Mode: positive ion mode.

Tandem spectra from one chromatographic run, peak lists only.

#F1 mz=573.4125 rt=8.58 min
117.0922 (14.5); 317.1730 (100.0); 318.1740 (16.0); 319.1879 (53.5); 325.2885 (6.9); 447.2845 (7.1); 505.3402 (8.7); 570.4330 (15.8); 571.4170 (20.8); 573.4097 (92.2)

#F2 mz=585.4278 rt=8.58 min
166.1334 (14.8); 215.1459 (13.9); 408.3655 (14.2); 558.0205 (24.5); 559.0089 (18.1); 582.4056 (26.9); 583.2901 (14.5); 583.4311 (13.6); 583.8736 (14.2); 585.4286 (100.0)

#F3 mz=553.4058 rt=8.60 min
113.0686 (25.0); 131.0813 (15.1); 299.1649 (21.3); 397.3396 (12.7); 418.3364 (13.5); 424.3577 (10.5); 506.4641 (17.7); 507.4746 (12.9); 551.3735 (11.1); 553.4056 (100.0)

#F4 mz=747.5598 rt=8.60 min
127.0733 (13.1); 157.1019 (12.8); 173.1067 (12.8); 237.1058 (15.2); 333.1660 (12.8); 583.4303 (14.9); 743.5175 (16.3); 744.5403 (36.7); 745.5251 (43.3); 747.5699 (100.0)

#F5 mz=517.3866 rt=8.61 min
109.0258 (7.3); 180.0405 (6.9); 233.0111 (8.2); 233.1137 (56.5); 234.1202 (25.6); 235.1320 (22.7); 473.3210 (8.0); 515.2546 (6.9); 515.3903 (6.9); 517.3820 (100.0)

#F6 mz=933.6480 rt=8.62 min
227.2046 (3.0); 228.2050 (3.0); 270.7037 (3.2); 363.1924 (3.2); 646.3910 (2.8); 929.5934 (3.5); 929.6452 (5.2); 930.6057 (4.0); 931.7402 (5.9); 933.6554 (100.0)

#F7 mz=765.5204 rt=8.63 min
101.0949 (12.6); 117.0957 (20.3); 175.1326 (15.1); 329.2294 (10.5); 373.2574 (27.2); 653.3965 (17.2); 762.5429 (11.0); 762.5947 (11.0); 763.5263 (16.7); 765.5270 (100.0)

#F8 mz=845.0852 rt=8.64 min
184.0747 (12.4); 233.1760 (16.6); 291.2075 (11.3); 756.9681 (8.1); 841.5851 (14.2); 842.0956 (8.9); 842.5773 (26.0); 842.6226 (25.8); 843.5768 (44.1); 845.0805 (100.0)

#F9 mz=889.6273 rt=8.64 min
206.1446 (3.4); 227.2080 (3.4); 228.1925 (3.0); 533.3647 (3.1); 689.4515 (2.8); 885.6423 (4.4); 886.5910 (3.3); 887.5777 (8.7); 887.6438 (4.7); 889.6271 (100.0)

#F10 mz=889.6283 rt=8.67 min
117.0912 (4.0); 227.0333 (2.3); 236.1643 (2.7); 885.5912 (5.9); 885.6589 (3.7); 886.5896 (3.2); 886.6532 (5.7); 887.5416 (2.2); 887.6189 (4.0); 889.6242 (100.0)

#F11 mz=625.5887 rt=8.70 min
245.9375 (3.7); 331.9526 (3.4); 393.9697 (4.2); 475.9913 (4.0); 477.9923 (3.5); 540.0060 (10.0); 558.0192 (4.1); 622.0300 (100.0); 623.0320 (27.3); 624.0358 (4.4)

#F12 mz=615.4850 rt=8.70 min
333.1687 (13.6); 393.9733 (10.2); 409.2681 (13.1); 411.3636 (14.0); 424.2705 (14.7); 435.8339 (11.1); 467.8055 (12.0); 613.3644 (10.5); 613.4806 (12.7); 615.4783 (100.0)

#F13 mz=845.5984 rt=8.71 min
117.0917 (2.9); 175.1302 (2.9); 184.0754 (4.7); 841.5859 (10.1); 842.1161 (3.4); 842.5402 (2.8); 842.6512 (3.4); 843.5674 (15.1); 844.0698 (9.2); 845.5972 (100.0)

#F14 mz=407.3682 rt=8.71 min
83.0852 (11.3); 94.0704 (8.1); 95.0882 (15.0); 97.1004 (8.1); 109.1151 (9.0); 135.1165 (9.8); 185.0870 (14.5); 203.1780 (18.8); 264.2674 (16.8); 407.3654 (100.0)

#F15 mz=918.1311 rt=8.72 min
117.0908 (26.3); 135.0862 (11.9); 487.3264 (11.4); 565.9612 (15.0); 677.9749 (14.4); 789.9971 (34.6); 915.1603 (16.1); 915.6105 (18.3); 915.6841 (19.1); 918.1332 (100.0)

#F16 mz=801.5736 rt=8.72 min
115.0718 (4.1); 175.1371 (3.8); 184.0771 (3.4); 797.5552 (3.7); 798.2056 (6.7); 798.5378 (5.0); 798.6021 (5.1); 799.5258 (5.2); 799.5633 (4.7); 801.5704 (100.0)

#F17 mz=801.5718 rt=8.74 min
117.0910 (1.8); 175.1318 (2.1); 184.0733 (1.7); 227.2036 (2.2); 798.2178 (2.1); 798.5467 (2.2); 798.5858 (1.7); 799.5327 (2.3); 799.5932 (1.6); 801.5696 (100.0)

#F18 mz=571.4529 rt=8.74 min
129.0669 (6.5); 179.0681 (6.3); 415.3177 (8.7); 435.2628 (7.5); 457.3261 (5.7); 539.2699 (6.5); 568.4798 (8.3); 569.2891 (9.8); 569.4394 (11.2); 571.4556 (100.0)

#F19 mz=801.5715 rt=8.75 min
176.1389 (2.8); 177.1101 (2.1); 184.0734 (4.1); 636.4794 (2.7); 797.5535 (2.3); 797.6135 (2.4); 798.5416 (5.5); 799.5297 (3.6); 799.6067 (5.1); 801.5706 (100.0)

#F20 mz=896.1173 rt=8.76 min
211.1005 (7.1); 277.1373 (6.9); 335.2495 (7.1); 411.0869 (6.7); 839.5577 (6.9); 892.6422 (7.3); 893.1375 (7.1); 893.6248 (12.2); 894.6130 (6.4); 896.1138 (100.0)

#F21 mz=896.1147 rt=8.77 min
184.0737 (10.6); 317.0204 (10.6); 389.2479 (11.1); 407.2462 (12.5); 621.4174 (12.2); 688.4667 (10.1); 892.6179 (13.3); 893.5917 (19.6); 894.1503 (10.1); 896.1138 (100.0)

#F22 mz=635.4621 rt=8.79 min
211.0921 (30.0); 285.2088 (20.1); 286.2132 (9.7); 521.3251 (9.5); 522.3301 (12.4); 617.4460 (32.4); 618.4567 (18.2); 632.4288 (14.3); 633.4462 (69.5); 635.4637 (100.0)

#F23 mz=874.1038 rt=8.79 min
115.0738 (11.5); 137.1083 (9.2); 184.0723 (15.2); 233.1678 (8.9); 617.4375 (10.1); 871.5874 (17.6); 871.6359 (15.2); 872.1428 (9.2); 872.5809 (18.3); 874.1063 (100.0)

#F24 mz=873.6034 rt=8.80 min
184.0807 (7.5); 186.1237 (6.1); 215.1591 (6.8); 233.1765 (12.6); 358.2722 (6.5); 564.3793 (6.4); 870.6137 (6.9); 870.6762 (6.2); 871.6349 (18.5); 873.6028 (100.0)

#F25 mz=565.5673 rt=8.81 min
137.1113 (15.6); 282.2806 (100.0); 283.2816 (19.9); 299.3133 (12.8); 309.3218 (16.6); 310.3122 (64.6); 311.3122 (24.2); 327.3415 (14.6); 563.3690 (13.6); 565.5693 (82.6)

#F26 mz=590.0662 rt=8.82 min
117.0918 (16.8); 166.1274 (11.2); 195.8101 (11.5); 447.2774 (13.9); 559.0070 (13.0); 566.9420 (12.1); 587.5462 (100.0); 588.4562 (22.4); 588.5472 (52.8); 590.0620 (48.4)

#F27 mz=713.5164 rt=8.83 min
227.1996 (2.6); 244.1663 (2.2); 361.2361 (2.2); 709.5818 (2.1); 710.4777 (2.5); 710.5567 (4.2); 711.4167 (2.7); 711.4945 (4.6); 711.5403 (3.4); 713.5169 (100.0)

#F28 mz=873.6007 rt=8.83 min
115.0842 (3.4); 211.0859 (3.7); 233.1685 (3.9); 505.3330 (3.6); 703.7340 (3.3); 853.5930 (3.4); 870.1187 (3.6); 870.5975 (7.1); 871.6330 (5.0); 873.6039 (100.0)

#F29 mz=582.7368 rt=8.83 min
175.1358 (13.6); 267.1665 (14.1); 313.1907 (13.3); 411.3615 (100.0); 412.3614 (20.8); 455.9890 (18.0); 525.3564 (13.0); 558.0151 (15.8); 580.3876 (14.1); 580.4709 (12.5)

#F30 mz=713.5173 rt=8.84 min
117.0930 (2.3); 175.1327 (1.6); 227.1988 (1.3); 513.3399 (1.7); 709.5429 (1.3); 710.5557 (1.2); 711.4261 (1.5); 711.4758 (2.1); 711.5309 (3.4); 713.5171 (100.0)

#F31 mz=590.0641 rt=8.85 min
309.3224 (10.8); 477.3015 (10.1); 559.0143 (11.4); 587.0518 (10.6); 587.3207 (13.9); 587.4313 (17.8); 587.5500 (100.0); 588.4056 (12.1); 588.5526 (46.2); 590.0698 (71.0)

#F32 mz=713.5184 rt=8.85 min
117.0914 (8.4); 137.1367 (3.5); 695.4788 (3.7); 709.5849 (4.1); 710.4825 (9.5); 710.5607 (7.2); 711.4394 (5.6); 711.4820 (7.1); 711.5252 (8.0); 713.5181 (100.0)

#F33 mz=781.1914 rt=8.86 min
225.0453 (22.2); 355.0681 (33.5); 371.0962 (19.9); 373.1017 (34.5); 430.0917 (28.2); 446.1279 (23.1); 777.5975 (26.3); 778.5723 (26.0); 779.2023 (18.7); 781.1947 (100.0)

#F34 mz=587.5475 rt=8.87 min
319.1836 (5.4); 371.9288 (4.8); 411.3587 (4.6); 475.9994 (5.7); 477.2980 (5.4); 532.2500 (4.9); 558.0135 (13.6); 584.4672 (6.1); 585.4698 (40.6); 587.5514 (100.0)

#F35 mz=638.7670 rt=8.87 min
81.0299 (20.6); 137.1062 (27.9); 159.1204 (21.1); 166.1326 (31.9); 175.1338 (22.1); 273.1849 (23.5); 338.2376 (21.1); 635.5145 (24.0); 636.4208 (22.6); 638.7603 (100.0)

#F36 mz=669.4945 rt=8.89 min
87.0450 (2.1); 117.0894 (2.5); 184.0750 (3.2); 357.1623 (2.1); 437.3368 (2.3); 666.4493 (4.0); 667.2130 (1.9); 667.4395 (2.4); 667.4816 (3.5); 669.4904 (100.0)

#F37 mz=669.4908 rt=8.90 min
117.0884 (2.2); 133.0855 (2.1); 177.1149 (3.2); 297.1865 (1.8); 371.0306 (1.8); 666.4435 (5.3); 666.5288 (2.6); 667.3755 (2.1); 667.4714 (5.4); 669.4910 (100.0)

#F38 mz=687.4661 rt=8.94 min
81.0276 (15.9); 215.1464 (19.6); 237.1604 (13.0); 272.1886 (13.4); 401.2238 (19.2); 403.2461 (13.4); 429.2626 (27.2); 684.9713 (29.7); 685.5183 (71.0); 687.4626 (100.0)

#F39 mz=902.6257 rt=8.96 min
173.1179 (14.8); 505.3304 (11.3); 846.8746 (11.6); 899.1395 (11.1); 899.5970 (21.6); 899.6414 (19.9); 900.1403 (21.0); 900.6066 (14.6); 901.1159 (12.4); 902.6273 (100.0)

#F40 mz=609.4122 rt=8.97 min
147.1170 (16.8); 295.1990 (13.3); 322.7235 (13.0); 469.3222 (12.7); 603.4210 (13.6); 606.6121 (23.7); 607.3528 (14.6); 607.3939 (28.5); 607.5927 (21.2); 609.4089 (100.0)

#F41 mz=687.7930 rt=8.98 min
264.1949 (13.8); 401.2252 (12.7); 402.2345 (20.1); 554.3824 (15.8); 684.4653 (15.4); 685.4634 (21.1); 685.4806 (24.5); 685.5165 (24.2); 686.1405 (13.8); 687.7911 (100.0)

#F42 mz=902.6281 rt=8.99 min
157.1275 (4.0); 244.1595 (5.2); 296.7119 (4.6); 302.2246 (4.9); 357.2682 (4.1); 898.6320 (4.3); 899.6065 (7.5); 900.1395 (5.1); 900.6500 (12.1); 902.6257 (100.0)

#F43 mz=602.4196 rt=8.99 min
83.0858 (5.3); 175.1348 (5.3); 308.2911 (5.5); 317.1776 (13.4); 411.3620 (100.0); 411.4170 (5.9); 412.3644 (35.0); 413.3741 (6.0); 467.8075 (6.5); 599.4001 (7.9)

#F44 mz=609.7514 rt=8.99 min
87.0431 (100.0); 175.1338 (80.9); 177.1625 (66.1); 215.1521 (61.8); 329.2320 (75.0); 380.2523 (89.7); 445.4147 (63.2); 604.1398 (75.0); 606.5814 (79.4); 607.4391 (80.9)

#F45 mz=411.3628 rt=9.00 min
80.0580 (6.3); 81.0429 (5.5); 81.0706 (8.8); 85.1073 (5.7); 165.1617 (5.5); 215.0494 (7.4); 243.2068 (8.4); 267.1231 (8.6); 299.1674 (6.5); 411.3647 (100.0)

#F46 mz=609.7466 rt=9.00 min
108.0851 (14.0); 195.8023 (14.0); 234.8280 (14.9); 279.0606 (12.6); 329.2250 (15.9); 447.2952 (13.8); 606.6054 (13.6); 607.4039 (17.8); 607.5995 (17.5); 609.7505 (100.0)

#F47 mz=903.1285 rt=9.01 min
117.0881 (13.7); 505.3375 (6.4); 676.1634 (5.4); 679.4507 (5.7); 899.6400 (16.6); 900.1540 (11.8); 900.6212 (5.8); 900.6565 (9.6); 901.6174 (35.3); 903.1279 (100.0)

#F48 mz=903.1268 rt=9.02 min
157.1245 (6.4); 264.1885 (5.4); 375.2151 (4.6); 899.6290 (5.5); 899.6827 (5.7); 900.1492 (9.1); 900.6324 (9.5); 901.1647 (10.1); 901.6180 (11.7); 903.1267 (100.0)

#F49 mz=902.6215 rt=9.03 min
175.1354 (3.8); 291.2139 (4.5); 617.4197 (4.4); 621.4118 (4.0); 899.5892 (7.7); 899.6498 (11.0); 900.1373 (5.4); 900.1783 (7.7); 900.6404 (9.1); 902.6244 (100.0)

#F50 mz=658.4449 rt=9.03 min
99.0788 (27.0); 191.0750 (15.0); 206.1338 (16.6); 253.1044 (18.2); 389.2546 (14.7); 401.2302 (50.5); 402.2335 (40.7); 403.2366 (31.3); 655.4918 (23.1); 658.4416 (100.0)

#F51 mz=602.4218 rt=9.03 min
117.0921 (13.0); 186.1255 (17.1); 317.1724 (54.0); 319.1825 (22.3); 380.2459 (22.8); 409.2620 (17.4); 411.3624 (100.0); 412.3662 (29.7); 435.2738 (12.3); 583.3815 (14.8)

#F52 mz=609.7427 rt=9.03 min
108.0823 (13.8); 157.1156 (9.3); 279.2816 (10.1); 496.3455 (9.3); 505.3378 (10.6); 606.4586 (9.0); 606.5938 (21.6); 606.9089 (12.1); 607.3994 (9.8); 609.7455 (100.0)

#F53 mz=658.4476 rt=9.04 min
108.0845 (17.6); 115.0745 (12.7); 206.1398 (9.8); 215.1492 (8.6); 401.2307 (25.1); 403.2434 (22.2); 565.4054 (8.6); 655.5308 (13.6); 656.4445 (16.2); 658.4429 (100.0)

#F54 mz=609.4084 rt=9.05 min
108.0859 (22.9); 113.1354 (8.8); 137.1080 (9.1); 266.1859 (9.1); 281.2926 (17.1); 304.2121 (12.4); 606.4032 (10.8); 606.5845 (38.4); 607.5982 (12.7); 609.4008 (100.0)

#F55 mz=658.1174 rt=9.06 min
101.0975 (21.1); 117.0919 (27.1); 157.1096 (17.4); 215.1525 (15.8); 223.1418 (17.4); 232.2004 (15.4); 401.2259 (15.4); 433.2617 (17.8); 655.4664 (35.6); 658.1122 (100.0)

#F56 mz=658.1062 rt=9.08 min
166.1129 (8.3); 233.1725 (16.2); 267.8409 (7.4); 403.2370 (7.7); 480.6806 (7.6); 554.8742 (7.2); 654.5320 (7.6); 655.4500 (13.5); 655.5054 (10.3); 658.1133 (100.0)

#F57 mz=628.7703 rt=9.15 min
115.0781 (12.3); 175.1455 (12.3); 190.8966 (15.0); 195.8066 (13.0); 234.1828 (13.3); 237.1561 (11.3); 259.1401 (14.0); 389.2523 (11.9); 616.4999 (15.4); 628.7615 (100.0)

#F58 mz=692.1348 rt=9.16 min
137.1046 (15.3); 177.1096 (10.2); 195.8063 (13.6); 233.1724 (18.0); 312.7022 (9.7); 447.2826 (16.1); 689.4795 (17.0); 689.5256 (13.1); 690.4750 (17.3); 692.1315 (100.0)

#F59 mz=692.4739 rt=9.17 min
99.0802 (66.6); 117.0930 (86.4); 137.1101 (81.5); 166.1281 (100.0); 175.1299 (50.6); 223.8186 (56.8); 318.8958 (56.8); 566.0457 (65.5); 689.5025 (62.9); 690.4827 (81.5)

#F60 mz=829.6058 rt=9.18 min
166.1268 (14.6); 195.1105 (6.5); 265.1645 (6.5); 340.2322 (7.3); 473.2599 (6.5); 545.3168 (7.3); 685.8431 (7.3); 825.5771 (12.2); 827.5944 (18.7); 829.5957 (100.0)

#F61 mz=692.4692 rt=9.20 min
99.0809 (26.0); 117.0924 (14.1); 175.1321 (29.0); 240.8428 (11.0); 437.2874 (11.9); 482.3130 (14.1); 658.4467 (15.9); 689.5341 (12.8); 690.5341 (11.3); 692.4689 (100.0)

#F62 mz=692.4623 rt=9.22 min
87.0419 (16.6); 102.0680 (11.7); 115.0728 (21.1); 190.9022 (15.6); 336.9409 (14.6); 652.8946 (11.7); 688.4774 (14.9); 689.4866 (14.6); 689.5414 (16.2); 692.4699 (100.0)

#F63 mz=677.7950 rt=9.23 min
101.0936 (8.3); 117.0929 (10.6); 137.1061 (12.7); 175.1350 (13.1); 233.1769 (9.7); 292.8744 (8.1); 314.2046 (8.1); 502.8355 (8.5); 648.4665 (9.7); 677.7927 (100.0)

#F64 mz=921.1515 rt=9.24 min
117.0889 (86.0); 175.1340 (74.4); 215.1432 (96.5); 244.1673 (100.0); 321.9329 (65.1); 331.2356 (98.8); 505.3536 (53.5); 679.4531 (81.4); 789.9865 (73.2); 917.1392 (65.1)

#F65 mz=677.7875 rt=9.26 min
79.0645 (11.0); 108.0815 (11.2); 273.1956 (11.0); 282.2802 (9.1); 391.2457 (15.3); 405.2421 (9.1); 675.4604 (11.5); 675.5139 (10.7); 676.1353 (11.3); 677.7952 (100.0)

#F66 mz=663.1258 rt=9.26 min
117.0884 (19.8); 137.1069 (17.6); 175.1340 (17.9); 244.1653 (34.0); 351.2498 (13.1); 622.4446 (14.6); 659.4839 (16.7); 660.4514 (17.0); 661.4822 (17.6); 663.1168 (100.0)

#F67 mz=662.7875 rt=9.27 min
87.0427 (11.5); 108.0846 (22.5); 117.0896 (16.7); 137.1066 (13.6); 175.1323 (16.0); 215.1655 (12.4); 375.2334 (12.2); 447.2904 (10.8); 659.4681 (20.6); 662.7785 (100.0)

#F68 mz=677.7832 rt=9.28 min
115.0699 (14.1); 186.1209 (16.7); 391.2525 (14.7); 622.3968 (13.8); 641.0212 (13.2); 674.3300 (13.2); 674.4495 (15.2); 674.9482 (16.4); 675.4809 (32.2); 677.7906 (100.0)

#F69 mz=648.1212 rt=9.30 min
108.0840 (60.3); 117.0883 (100.0); 175.1350 (97.3); 195.1482 (60.3); 196.0177 (57.5); 233.1753 (76.7); 389.2450 (82.2); 563.3652 (80.8); 644.4569 (65.8); 645.5528 (100.0)

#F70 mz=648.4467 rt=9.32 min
108.0844 (26.2); 115.0761 (16.3); 117.0940 (24.1); 166.1294 (30.7); 267.1808 (17.1); 331.2214 (16.5); 505.3371 (15.7); 645.4944 (17.6); 646.4507 (23.9); 648.4421 (100.0)

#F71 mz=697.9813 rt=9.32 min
133.0796 (35.2); 157.1075 (20.6); 239.1535 (29.7); 353.1629 (26.1); 449.3182 (21.2); 491.0982 (23.7); 695.5449 (38.2); 696.0012 (24.2); 696.4733 (22.4); 697.9868 (100.0)

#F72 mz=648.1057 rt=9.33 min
108.0844 (15.9); 195.1539 (17.0); 247.8286 (12.1); 253.8474 (14.9); 264.2721 (12.6); 273.1903 (11.9); 389.2596 (14.2); 645.5007 (15.1); 646.4667 (13.1); 648.1060 (100.0)

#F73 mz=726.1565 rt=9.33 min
108.0837 (30.1); 157.1265 (17.4); 175.1321 (13.9); 402.2281 (10.8); 495.3287 (11.7); 561.3504 (16.1); 723.4994 (14.9); 723.8369 (14.9); 724.4965 (19.9); 726.1544 (100.0)

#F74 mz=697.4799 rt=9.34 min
240.1973 (9.0); 270.1153 (7.9); 306.1987 (10.2); 367.1955 (12.3); 390.7169 (7.7); 429.2536 (10.7); 501.3261 (8.4); 694.4598 (9.2); 695.5032 (23.8); 697.4786 (100.0)

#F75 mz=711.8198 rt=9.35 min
99.0829 (16.5); 123.1184 (14.6); 215.1459 (15.4); 299.1826 (16.1); 478.3193 (21.3); 659.4666 (14.6); 708.4810 (18.1); 709.1262 (18.5); 709.4686 (15.8); 711.8153 (100.0)

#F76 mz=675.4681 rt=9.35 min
273.1859 (22.8); 289.2175 (19.6); 374.2727 (19.6); 389.2228 (21.5); 391.2392 (21.5); 553.8659 (20.2); 634.0150 (24.0); 672.4430 (32.9); 673.4902 (42.4); 675.4706 (100.0)

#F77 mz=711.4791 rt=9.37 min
99.0803 (16.5); 172.1135 (18.8); 244.1674 (26.1); 267.1687 (13.2); 498.3486 (11.2); 621.4340 (17.5); 708.5232 (14.5); 709.5045 (21.4); 709.8301 (20.5); 711.4821 (100.0)

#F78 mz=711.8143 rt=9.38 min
79.0667 (9.4); 117.0907 (9.9); 273.1878 (16.3); 277.1796 (13.0); 467.2943 (9.1); 690.4257 (10.6); 708.3942 (11.3); 709.1759 (10.8); 709.4597 (17.0); 711.8151 (100.0)

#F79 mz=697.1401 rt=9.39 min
81.0303 (33.5); 117.0919 (24.7); 175.1349 (25.6); 190.9037 (24.7); 618.5144 (22.5); 678.6481 (31.7); 693.4620 (35.2); 694.9865 (30.4); 695.4798 (36.1); 697.1358 (100.0)

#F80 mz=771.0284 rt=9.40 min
117.0905 (28.3); 137.1069 (13.3); 283.2696 (14.0); 555.3640 (14.7); 683.5366 (13.7); 767.5470 (15.0); 768.5356 (13.7); 769.0492 (15.7); 769.1761 (13.3); 771.0276 (100.0)

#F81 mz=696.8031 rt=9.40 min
175.1345 (22.6); 195.8054 (16.7); 215.1600 (11.6); 233.1836 (11.6); 284.2787 (11.2); 321.1301 (12.9); 358.8170 (18.2); 693.4810 (14.1); 694.5085 (13.8); 696.8044 (100.0)

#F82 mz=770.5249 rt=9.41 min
119.0967 (12.7); 180.1078 (12.4); 252.2633 (11.7); 283.2589 (13.8); 441.2687 (18.7); 711.4786 (19.1); 711.8209 (18.7); 768.5445 (29.7); 768.6107 (13.4); 770.5232 (100.0)

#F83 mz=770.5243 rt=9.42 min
197.1935 (16.1); 262.2581 (24.5); 283.2638 (26.7); 560.5483 (16.8); 711.8026 (32.2); 737.4793 (13.5); 752.6001 (24.9); 767.5677 (14.6); 768.5415 (13.9); 770.5310 (100.0)

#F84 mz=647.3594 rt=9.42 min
117.0919 (21.7); 186.1277 (21.7); 255.1506 (24.4); 361.2390 (23.5); 644.4287 (24.0); 644.9435 (26.7); 645.1823 (22.2); 645.4515 (45.2); 645.5212 (32.6); 647.3630 (100.0)

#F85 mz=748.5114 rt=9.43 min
108.0842 (9.6); 233.1785 (13.9); 697.1572 (11.0); 697.4727 (11.6); 745.5110 (17.7); 745.8427 (20.6); 746.0381 (10.0); 746.1797 (23.9); 746.5038 (24.3); 748.5178 (100.0)

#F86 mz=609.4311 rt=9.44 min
284.9154 (12.8); 308.2880 (12.8); 329.2305 (33.5); 568.9766 (12.2); 604.5209 (15.6); 606.5919 (30.2); 607.2994 (10.7); 607.4370 (21.6); 607.5938 (10.7); 609.4274 (100.0)

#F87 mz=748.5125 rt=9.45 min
108.0862 (12.6); 283.2616 (18.6); 488.3075 (15.2); 745.4927 (37.5); 745.8324 (28.5); 746.0239 (23.4); 746.1689 (20.5); 746.5328 (44.9); 746.8696 (13.5); 748.5127 (100.0)

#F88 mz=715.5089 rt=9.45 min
101.0624 (12.4); 215.1494 (13.3); 415.3119 (12.4); 682.9890 (13.3); 711.4856 (25.1); 711.8154 (100.0); 712.1453 (32.4); 712.8278 (27.0); 713.5414 (21.6); 715.5046 (21.3)

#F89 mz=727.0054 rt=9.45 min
117.0888 (16.8); 267.8437 (16.4); 283.2659 (41.3); 435.2775 (17.8); 723.5267 (15.4); 724.0283 (29.4); 724.5206 (39.9); 725.3540 (15.4); 725.4957 (23.8); 727.0031 (100.0)

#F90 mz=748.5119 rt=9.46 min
130.1026 (15.2); 283.2657 (21.6); 745.4006 (15.2); 745.5090 (34.5); 745.8311 (56.6); 746.0317 (14.9); 746.1768 (18.1); 746.5308 (39.9); 746.8433 (18.7); 748.5117 (100.0)

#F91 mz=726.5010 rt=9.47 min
133.0790 (8.7); 283.2649 (15.0); 578.1129 (7.3); 583.4088 (7.9); 723.4808 (8.1); 724.0271 (15.6); 724.5262 (15.0); 724.5699 (12.6); 724.9954 (9.9); 726.5007 (100.0)

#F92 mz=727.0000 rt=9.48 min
247.8369 (11.0); 296.1711 (9.4); 421.3812 (7.8); 424.2748 (8.7); 459.3497 (8.7); 469.3321 (8.7); 723.4860 (13.0); 723.5420 (11.0); 724.5238 (23.3); 727.0045 (100.0)

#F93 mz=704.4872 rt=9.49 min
137.1067 (9.9); 186.1252 (9.9); 267.1789 (10.0); 283.2597 (13.1); 330.1957 (10.2); 421.8063 (9.1); 447.3256 (9.7); 495.3206 (14.0); 702.5058 (26.9); 704.4881 (100.0)

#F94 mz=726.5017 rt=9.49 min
234.1828 (8.0); 284.2643 (12.8); 611.7227 (8.9); 630.1039 (8.4); 685.4408 (15.3); 686.4331 (8.7); 723.9980 (12.1); 724.0267 (14.8); 724.5253 (8.9); 726.5008 (100.0)

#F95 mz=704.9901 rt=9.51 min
203.0553 (8.7); 283.2617 (19.6); 648.1091 (6.2); 682.1484 (8.1); 702.0071 (8.5); 702.4656 (8.9); 702.5205 (18.3); 703.0036 (8.8); 703.3564 (7.1); 704.9881 (100.0)

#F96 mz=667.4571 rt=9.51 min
81.0312 (26.3); 117.0905 (19.5); 273.1878 (49.8); 296.6936 (25.9); 414.2553 (19.5); 664.4164 (23.4); 665.3123 (19.5); 665.4382 (22.0); 665.9562 (30.7); 667.4538 (100.0)

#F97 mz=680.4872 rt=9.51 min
117.0870 (66.7); 175.1309 (44.8); 198.0971 (40.2); 273.1846 (100.0); 282.8561 (40.2); 283.2653 (39.1); 352.1821 (37.9); 540.3432 (37.9); 665.4503 (43.7); 677.4757 (51.7)

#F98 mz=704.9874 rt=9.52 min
175.1328 (9.2); 191.1333 (6.5); 602.9087 (7.7); 702.0087 (13.8); 702.4547 (6.2); 702.5082 (17.7); 702.9598 (8.8); 703.0187 (16.6); 703.4513 (8.5); 704.9882 (100.0)

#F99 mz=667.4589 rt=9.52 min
108.0853 (16.0); 137.1093 (23.4); 175.1342 (16.3); 233.1786 (18.8); 293.8780 (19.5); 496.2643 (13.5); 607.4049 (16.0); 621.4120 (19.2); 665.4181 (15.3); 667.4504 (100.0)

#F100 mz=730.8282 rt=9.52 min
215.1588 (15.7); 261.1385 (14.5); 667.8012 (15.7); 686.9655 (14.5); 726.9966 (46.3); 727.4990 (100.0); 728.0093 (33.5); 728.5068 (38.4); 728.7208 (19.0); 730.8177 (41.3)

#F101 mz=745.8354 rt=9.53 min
88.0511 (12.2); 109.0760 (11.2); 175.1305 (14.8); 186.1230 (15.2); 277.1916 (12.9); 577.2610 (12.5); 742.5181 (13.9); 743.2394 (19.1); 743.5356 (21.8); 745.8399 (100.0)

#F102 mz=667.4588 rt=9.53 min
99.0789 (15.7); 108.0888 (17.4); 137.1058 (15.5); 177.1141 (10.0); 215.1483 (15.3); 283.2626 (14.0); 473.2484 (10.6); 563.3782 (12.6); 665.9502 (13.2); 667.4557 (100.0)

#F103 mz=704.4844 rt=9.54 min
283.2646 (15.5); 283.2924 (8.7); 389.2543 (7.8); 701.4868 (7.1); 701.8091 (13.7); 702.0102 (10.9); 702.1293 (8.3); 702.5052 (19.5); 702.7224 (7.4); 704.4862 (100.0)

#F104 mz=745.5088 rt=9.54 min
82.0333 (12.5); 99.0782 (13.6); 124.0856 (14.9); 157.1078 (12.2); 337.2226 (13.6); 341.6744 (12.2); 663.9670 (13.2); 743.5273 (16.6); 743.5849 (13.9); 745.5052 (100.0)

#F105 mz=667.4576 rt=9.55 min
115.0763 (10.6); 117.0901 (15.9); 186.1230 (17.9); 233.1810 (11.6); 273.1870 (11.4); 279.1988 (9.6); 663.4722 (10.2); 665.4478 (13.6); 665.9315 (10.4); 667.4506 (100.0)

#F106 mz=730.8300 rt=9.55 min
80.0251 (12.9); 99.0786 (16.4); 108.0857 (15.4); 727.0065 (54.6); 727.5052 (69.1); 727.9820 (28.9); 728.5712 (13.5); 728.7587 (21.2); 729.0099 (13.8); 730.8263 (100.0)

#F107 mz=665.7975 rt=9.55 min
87.0437 (60.0); 248.8245 (71.4); 302.2034 (51.4); 334.9337 (68.6); 364.2570 (52.9); 409.7683 (75.7); 442.3214 (51.4); 610.6006 (58.6); 662.4505 (78.6); 663.4515 (100.0)

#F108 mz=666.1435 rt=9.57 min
117.0902 (100.0); 173.0826 (29.8); 233.1743 (42.1); 246.1590 (30.7); 267.1797 (44.7); 409.7641 (47.4); 448.9596 (30.7); 496.2593 (64.9); 663.4464 (47.4); 664.4806 (35.1)

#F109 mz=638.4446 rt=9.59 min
133.0839 (6.0); 166.1252 (5.6); 243.1549 (6.5); 283.2680 (12.1); 323.1039 (9.6); 407.2617 (6.5); 617.9377 (7.0); 635.4278 (8.4); 636.4823 (9.9); 638.4473 (100.0)

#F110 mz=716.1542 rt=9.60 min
79.0620 (14.5); 215.1503 (22.2); 517.1387 (19.4); 567.3492 (14.9); 683.4625 (19.0); 689.0786 (16.9); 713.4743 (16.9); 714.1882 (14.5); 714.4789 (25.4); 716.1510 (100.0)

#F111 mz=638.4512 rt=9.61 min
117.0900 (6.4); 193.0827 (5.5); 283.2654 (8.0); 335.1861 (5.1); 493.3001 (5.2); 634.9294 (6.6); 635.4413 (9.4); 635.9646 (9.6); 636.4692 (10.0); 638.4490 (100.0)

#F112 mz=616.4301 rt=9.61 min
245.9390 (37.5); 267.9421 (38.8); 331.9538 (42.6); 351.9578 (63.2); 393.9720 (50.9); 475.9931 (48.8); 477.9834 (36.4); 540.0025 (68.0); 558.0151 (39.2); 616.4335 (100.0)

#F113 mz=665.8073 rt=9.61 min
186.1276 (59.5); 206.1373 (43.2); 247.8301 (45.0); 305.8773 (39.6); 409.2626 (40.6); 439.2007 (51.4); 621.4221 (42.3); 662.4731 (46.9); 663.1998 (45.9); 663.4567 (100.0)

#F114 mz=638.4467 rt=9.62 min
141.1324 (3.1); 232.1416 (3.5); 238.1203 (3.5); 417.0317 (3.2); 569.3844 (4.9); 619.4024 (2.8); 635.9709 (10.3); 636.4705 (4.1); 636.9302 (4.9); 638.4434 (100.0)

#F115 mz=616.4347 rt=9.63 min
245.9391 (27.9); 246.9164 (26.1); 267.9402 (24.4); 331.9560 (27.6); 413.9757 (29.6); 475.9912 (42.5); 477.9896 (59.7); 540.0018 (48.5); 558.0161 (41.3); 616.4329 (100.0)

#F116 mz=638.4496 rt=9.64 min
173.0803 (5.8); 253.9212 (5.0); 270.1017 (4.0); 283.2655 (12.4); 317.2101 (3.8); 323.2140 (4.9); 569.3985 (4.3); 635.9644 (8.3); 636.4760 (13.8); 638.4507 (100.0)

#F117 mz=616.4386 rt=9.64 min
229.9213 (25.1); 269.9374 (33.9); 287.9526 (36.0); 289.9442 (28.8); 290.9285 (37.3); 393.9644 (28.2); 413.9765 (23.5); 475.9967 (25.1); 540.0024 (31.9); 616.4349 (100.0)

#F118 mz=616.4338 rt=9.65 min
227.9262 (16.4); 247.9337 (12.6); 287.9476 (13.3); 393.9682 (13.0); 415.9749 (12.0); 455.9866 (18.1); 540.0084 (28.1); 558.0147 (16.7); 614.4607 (14.3); 616.4343 (100.0)
